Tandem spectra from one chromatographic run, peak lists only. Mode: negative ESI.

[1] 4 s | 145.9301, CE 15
119.202:100

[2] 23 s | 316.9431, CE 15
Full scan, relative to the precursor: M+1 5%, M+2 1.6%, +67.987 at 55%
67.051:37 106.943:20 112.985:19 126.976:27 128.887:30 136.924:21 154.923:100 180.923:17 208.864:18 209.877:21 226.874:35 227.879:17 228.890:57 282.791:18 284.946:23 294.919:21 300.034:20 314.984:39

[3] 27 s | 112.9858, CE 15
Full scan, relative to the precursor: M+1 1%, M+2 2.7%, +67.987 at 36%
99.931:100

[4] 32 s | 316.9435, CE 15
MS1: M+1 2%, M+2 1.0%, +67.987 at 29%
112.983:21 130.967:50 150.825:29 152.914:21 208.868:100 218.205:21 226.877:39 228.866:44 228.894:25 245.830:46 264.829:32 272.880:36

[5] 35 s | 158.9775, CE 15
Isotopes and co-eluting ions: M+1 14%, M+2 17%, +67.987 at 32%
62.945:38 114.987:33 115.988:100 116.987:80

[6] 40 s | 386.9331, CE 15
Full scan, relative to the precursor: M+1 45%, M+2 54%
78.959:39 80.964:14 96.960:54 96.963:12 118.942:28 198.894:14 199.891:14 238.872:20 238.878:65 238.887:15 240.887:13 254.854:100 260.874:45 260.884:56 269.910:15 276.857:13 322.846:24 372.764:19

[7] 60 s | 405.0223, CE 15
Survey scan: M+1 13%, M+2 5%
85.029:12 87.009:15 111.009:100 112.015:4 129.020:6 167.021:5 173.009:9 174.011:4 191.018:67 192.022:8 196.999:3

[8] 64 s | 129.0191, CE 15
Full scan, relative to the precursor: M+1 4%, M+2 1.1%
80.725:100

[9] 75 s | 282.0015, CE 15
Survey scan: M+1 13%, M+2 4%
72.009:3 79.956:3 80.966:3 106.042:8 107.050:29 108.053:8 109.029:7 112.002:25 119.050:14 122.022:5 134.059:16 175.964:3 187.006:30 188.008:7 202.048:53 203.051:7 261.976:5 282.002:100

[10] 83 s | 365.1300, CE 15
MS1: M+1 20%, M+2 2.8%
116.050:19 130.065:100 142.065:46 146.021:20 156.082:27 158.060:46 162.025:21 183.092:22 184.093:32 195.089:35 201.103:22 215.101:27 217.077:22 217.095:42 245.091:75 251.069:20 274.274:33 317.871:21

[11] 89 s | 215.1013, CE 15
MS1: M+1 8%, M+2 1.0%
84.046:29 96.959:100 112.076:28 123.007:53 124.016:53 128.879:29 129.037:59 136.073:23 139.039:19 144.051:26 155.078:35 156.066:18 172.018:26

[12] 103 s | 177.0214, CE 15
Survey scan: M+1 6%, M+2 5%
51.942:11 83.025:10 85.028:15 86.992:7 96.018:24 98.991:13 99.999:17 110.037:13 114.024:8 115.995:17 124.014:9 124.133:7 134.006:8 138.029:100 138.033:26 140.030:25 149.197:7 177.020:19

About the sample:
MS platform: Waters SYNAPT G2-S
